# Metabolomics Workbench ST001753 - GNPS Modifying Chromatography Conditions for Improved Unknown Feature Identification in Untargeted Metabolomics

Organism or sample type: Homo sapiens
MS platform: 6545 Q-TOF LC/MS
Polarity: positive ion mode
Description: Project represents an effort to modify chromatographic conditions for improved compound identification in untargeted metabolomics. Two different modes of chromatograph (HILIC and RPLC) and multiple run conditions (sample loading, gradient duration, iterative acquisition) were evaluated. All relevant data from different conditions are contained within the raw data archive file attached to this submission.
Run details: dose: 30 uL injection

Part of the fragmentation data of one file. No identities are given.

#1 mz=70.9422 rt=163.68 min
major [20-100%] | 53.9391 70.9419
minor [0-20%] | 41.0379 44.0500 55.9346

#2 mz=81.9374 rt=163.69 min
major [20-100%] | 53.0376 55.9338 67.0401 79.9418 80.0462

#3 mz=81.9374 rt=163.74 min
major [20-100%] | 53.0386
minor [0-20%] | 55.9362

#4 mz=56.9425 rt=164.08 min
major [20-100%] | 56.9420
minor [0-20%] | 42.0335

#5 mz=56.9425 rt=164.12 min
major [20-100%] | 56.9423
minor [0-20%] | 42.0335

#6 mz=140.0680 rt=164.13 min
major [20-100%] | 54.9468 96.0780
minor [0-20%] | 53.9392 56.9423 67.9354 83.9305 95.9737 98.9353 121.9516 122.9480 140.0671

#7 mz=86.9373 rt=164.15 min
major [20-100%] | 69.9340 70.9416
minor [0-20%] | 42.9650 55.9345 56.9420 58.0643

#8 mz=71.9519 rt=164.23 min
major [20-100%] | 55.0553 57.0579 71.9514
minor [0-20%] | 40.3962 42.0329 42.1476 44.0496 55.9349 56.0506 56.4001

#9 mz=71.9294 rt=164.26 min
major [20-100%] | 42.0346 44.0502 55.0542 55.9348 56.0499 57.0571 71.9293
minor [0-20%] | 42.0578 55.2661 56.9650 58.0655

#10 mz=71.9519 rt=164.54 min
major [20-100%] | 42.0345 55.0545 55.9349 56.0497 57.0562 71.9523
minor [0-20%] | 42.2960 43.9525 44.0504 55.9562

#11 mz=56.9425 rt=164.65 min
major [20-100%] | 56.9423
minor [0-20%] | 41.0396 42.0351

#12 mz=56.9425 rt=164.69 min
major [20-100%] | 56.9424
minor [0-20%] | 42.0353
